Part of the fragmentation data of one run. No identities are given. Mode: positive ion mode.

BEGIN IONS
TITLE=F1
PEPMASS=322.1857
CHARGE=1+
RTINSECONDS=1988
280.0849 2
276.0828 4
275.0793 16
261.1853 2
259.0762 3
258.0723 26
257.0688 100
244.1771 3
243.1739 10
241.1579 2
240.0618 13
239.0583 47
221.0479 3
215.1784 2
213.0794 3
173.0957 3
157.0491 7
149.0229 3
END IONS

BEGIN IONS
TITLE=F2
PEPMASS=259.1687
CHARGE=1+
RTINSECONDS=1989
259.1685 11
242.1612 18
241.1579 100
219.0534 7
212.1190 4
200.1144 5
199.1112 40
195.9677 7
195.9582 4
191.0585 8
189.0905 12
177.9572 10
173.0956 4
172.9518 28
172.9424 6
171.0799 5
154.9412 33
136.9307 8
END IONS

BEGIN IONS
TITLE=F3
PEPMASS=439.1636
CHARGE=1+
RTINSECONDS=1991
439.1638 2
375.0376 2
283.2054 2
280.0849 3
276.0826 2
275.0796 17
268.9966 2
258.0724 8
257.0690 100
241.1581 3
240.0619 3
239.0585 41
221.0455 2
210.0473 7
209.0440 37
193.0492 6
162.0216 16
116.0165 2
END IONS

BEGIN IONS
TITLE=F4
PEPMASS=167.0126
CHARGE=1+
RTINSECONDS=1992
149.0958 1
149.0230 1
143.9965 3
125.9861 13
121.1011 1
120.9808 7
111.0207 2
107.0857 2
102.9705 31
102.0221 2
93.9844 2
84.9601 100
84.0118 1
56.9655 1
END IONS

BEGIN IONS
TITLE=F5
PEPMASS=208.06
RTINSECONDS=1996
195.0283 1
145.0090 1
143.9964 12
126.9894 2
125.9860 52
120.9807 7
102.9704 29
84.9600 100
END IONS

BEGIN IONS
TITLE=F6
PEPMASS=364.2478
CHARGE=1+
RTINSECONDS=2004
320.1931 3
319.1895 11
301.1788 3
283.1683 2
260.1721 17
259.1688 100
257.0684 3
250.1151 3
249.1116 22
243.0894 5
242.1612 4
241.1582 27
225.0791 5
190.0941 4
189.0907 40
149.0232 3
95.0858 2
88.0761 4
END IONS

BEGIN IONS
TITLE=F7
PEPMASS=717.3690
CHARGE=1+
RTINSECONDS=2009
403.1855 14
385.1740 21
375.1902 45
367.1640 14
357.1798 79
355.1641 32
328.1724 14
327.1693 100
280.1177 22
279.1697 11
279.1335 13
261.1222 14
251.1385 14
249.1587 16
230.1384 15
212.1274 19
136.0755 10
86.0969 31
END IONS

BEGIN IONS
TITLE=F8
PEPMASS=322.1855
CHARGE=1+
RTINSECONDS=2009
285.1840 15
277.0963 16
275.0796 15
261.1853 16
258.0724 32
257.0689 100
244.1772 23
243.1739 83
240.0619 16
239.0584 45
233.1894 11
215.1790 11
215.1061 7
190.0937 6
173.0957 20
173.0594 8
157.0491 23
149.0231 8
END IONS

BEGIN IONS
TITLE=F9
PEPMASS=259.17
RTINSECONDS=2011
259.1686 9
242.1614 17
241.1580 100
219.0535 9
200.1146 4
199.1113 39
195.9679 9
195.9584 4
191.0585 8
190.9624 4
189.0906 13
177.9573 12
173.0957 4
172.9519 32
172.9426 5
171.0800 4
154.9413 39
136.9308 9
END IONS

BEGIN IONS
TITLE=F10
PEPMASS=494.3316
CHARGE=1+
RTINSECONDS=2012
494.3315 17
476.3191 6
333.2816 14
332.2780 100
315.2713 10
314.2679 70
297.2602 6
296.2577 49
288.0945 4
278.2470 8
270.2418 4
252.2317 6
209.0439 4
146.0808 13
128.0703 5
97.0286 4
85.0288 4
61.0291 5
END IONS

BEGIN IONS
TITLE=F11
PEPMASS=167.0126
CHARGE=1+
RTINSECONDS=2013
149.0958 1
149.0230 1
143.9965 3
125.9861 12
121.1011 2
120.9808 4
111.0207 2
107.0857 2
102.9705 22
102.0221 2
93.9844 2
84.9601 100
84.0118 1
56.9655 1
END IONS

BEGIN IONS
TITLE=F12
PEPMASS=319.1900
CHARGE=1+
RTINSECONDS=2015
305.0644 4
301.1790 17
283.1685 7
273.0751 9
260.1720 18
259.1686 100
250.1146 6
249.1115 52
242.1614 16
241.1580 100
231.1374 4
203.1061 5
199.1113 9
195.0283 7
190.0939 10
189.0905 99
157.0493 5
116.0706 7
END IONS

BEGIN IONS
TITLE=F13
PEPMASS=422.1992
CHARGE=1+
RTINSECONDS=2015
210.0476 3
209.0439 12
163.0255 3
162.0215 100
144.0111 11
118.0862 2
118.0321 8
116.0165 13
114.0550 2
100.0395 3
100.0218 4
99.0141 3
98.0061 4
91.0545 2
74.0064 4
70.0657 2
70.0293 4
68.0501 2
END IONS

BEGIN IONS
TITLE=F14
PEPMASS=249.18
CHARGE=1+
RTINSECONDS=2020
231.1374 16
206.1059 15
205.0981 8
197.1005 10
196.0928 8
189.0907 6
188.0954 6
184.9692 16
176.1193 8
162.0990 10
161.0957 100
160.1243 9
150.0672 12
121.0284 6
118.0777 22
116.9859 6
98.9756 6
84.9601 6
END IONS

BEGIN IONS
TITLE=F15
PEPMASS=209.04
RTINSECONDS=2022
209.0439 48
195.0284 4
181.0489 1
149.0229 1
145.0090 4
143.9964 11
126.9986 1
126.9894 3
125.9861 46
120.9807 6
107.0856 1
102.9704 29
86.9561 1
85.9634 2
84.9600 100
56.9655 1
END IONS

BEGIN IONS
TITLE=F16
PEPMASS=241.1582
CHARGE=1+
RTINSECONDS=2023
241.1582 100
212.1192 4
200.1147 5
199.1114 39
197.0826 25
189.0851 8
188.0773 35
185.0958 3
180.0799 3
179.0719 6
173.0959 3
172.9520 2
171.0802 6
163.0513 6
154.9413 2
154.0460 2
141.9585 3
98.9756 3
END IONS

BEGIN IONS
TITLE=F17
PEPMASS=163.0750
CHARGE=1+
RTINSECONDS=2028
163.0749 31
145.0645 6
123.0402 12
121.0648 2
119.0540 2
118.0349 9
107.0857 2
107.0704 4
106.0370 3
105.0336 49
100.0246 100
89.0601 22
84.9601 4
83.0859 4
82.0142 64
73.0289 2
69.0340 2
57.0706 9
END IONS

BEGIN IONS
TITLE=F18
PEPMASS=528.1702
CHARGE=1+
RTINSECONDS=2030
332.0832 4
331.0798 20
300.0574 8
299.0540 52
288.0938 15
287.0904 100
273.0721 3
272.0670 20
255.0647 1
215.0659 1
END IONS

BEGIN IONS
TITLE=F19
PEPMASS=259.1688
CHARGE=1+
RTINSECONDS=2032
259.1687 14
242.1614 15
241.1580 100
219.0536 15
200.1146 5
199.1113 41
195.9678 18
195.9583 8
191.0586 14
190.9623 7
189.0907 9
177.9572 21
173.0957 5
173.0481 6
172.9519 62
172.9426 11
154.9413 70
136.9308 19
END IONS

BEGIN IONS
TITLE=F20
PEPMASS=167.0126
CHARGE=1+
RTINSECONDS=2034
149.0229 1
143.9964 3
125.9860 13
124.0867 1
121.1010 2
120.9807 6
111.0206 2
107.0856 1
102.9704 27
102.0220 2
93.9843 2
84.9600 100
84.0117 2
56.9655 1
END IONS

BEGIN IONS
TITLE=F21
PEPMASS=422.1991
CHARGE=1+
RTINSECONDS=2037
285.1846 3
269.1892 26
268.1815 13
253.1583 6
215.1062 4
209.0440 3
163.0257 4
162.0216 100
144.0111 19
126.0007 5
118.0320 4
116.0165 12
114.0550 4
100.0395 4
100.0217 4
98.0061 4
91.0545 6
74.0064 3
END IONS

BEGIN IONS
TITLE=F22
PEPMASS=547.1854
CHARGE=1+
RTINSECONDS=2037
547.1843 8
455.9124 1
454.1472 3
453.1444 12
360.1043 14
359.1010 100
347.1014 5
278.1034 3
277.0967 7
276.0855 2
209.0443 1
90.0555 1
86.0603 1
END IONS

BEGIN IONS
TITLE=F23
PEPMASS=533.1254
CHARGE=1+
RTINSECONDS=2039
533.1249 17
470.5485 5
455.9148 8
371.0725 31
353.0616 57
325.0681 6
291.7845 6
278.1041 100
277.0962 92
249.1018 6
232.9276 5
214.9175 6
209.0435 21
203.0521 86
91.0544 7
90.0536 5
86.0968 8
72.9437 6
END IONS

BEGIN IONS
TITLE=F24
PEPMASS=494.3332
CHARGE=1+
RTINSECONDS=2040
494.3312 15
476.3211 4
333.2814 15
332.2780 100
315.2719 6
314.2676 40
300.0575 14
299.0540 21
296.2577 18
289.0964 5
288.0938 32
287.0905 45
278.2467 4
273.0706 15
272.0670 24
270.2414 4
85.0288 5
61.0291 4
END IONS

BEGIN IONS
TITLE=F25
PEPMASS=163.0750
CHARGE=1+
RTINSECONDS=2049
163.0750 28
145.0645 5
123.0403 11
119.0541 4
118.0350 7
107.0857 2
107.0705 4
106.0371 3
105.0337 47
100.0246 100
89.0601 22
85.0288 2
84.9601 4
83.0860 4
82.0143 68
73.0291 2
69.0341 2
57.0706 8
END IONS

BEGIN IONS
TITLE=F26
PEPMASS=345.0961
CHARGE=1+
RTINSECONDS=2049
328.0808 3
327.1778 4
327.0772 7
327.0488 8
326.1740 13
313.0695 10
285.0750 11
284.1265 3
277.0965 6
257.0803 4
210.0473 10
209.0440 100
183.0649 9
182.0525 7
181.0491 97
163.0386 30
151.0387 7
139.0751 3
END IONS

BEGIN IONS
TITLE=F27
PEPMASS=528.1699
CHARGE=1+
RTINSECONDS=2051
332.0833 3
331.0797 19
300.0575 7
299.0540 55
288.0939 12
287.0905 100
273.0715 3
272.0670 22
255.0643 1
END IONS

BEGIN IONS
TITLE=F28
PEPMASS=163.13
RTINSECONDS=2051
145.0644 4
145.0167 2
139.9819 2
123.0402 11
121.0647 2
119.0540 3
118.0348 7
117.0698 2
107.0856 2
107.0704 4
106.0370 3
105.0336 44
100.0245 100
89.0600 22
83.0859 3
82.0142 65
69.0340 2
57.0706 9
END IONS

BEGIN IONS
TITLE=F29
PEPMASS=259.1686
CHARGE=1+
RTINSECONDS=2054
259.1686 15
242.1613 14
241.1579 86
219.0535 22
199.1112 31
195.9678 22
195.9583 11
191.0585 19
190.9623 9
189.0906 11
177.9572 30
177.9478 7
173.0956 4
173.0480 8
172.9518 86
172.9425 16
154.9412 100
136.9307 23
END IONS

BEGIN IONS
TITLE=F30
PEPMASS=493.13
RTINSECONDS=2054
476.3198 2
332.2780 43
331.0797 7
314.2677 16
300.0575 6
299.0540 47
296.2573 4
288.0939 15
287.0905 100
278.2470 1
273.0712 5
272.0670 40
270.2425 2
255.0646 3
227.0697 1
97.0285 1
85.0287 2
69.0340 3
END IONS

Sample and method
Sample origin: Aspergillus wentii
Acquired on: Q Exactive
Project: FAC-MS A terreus
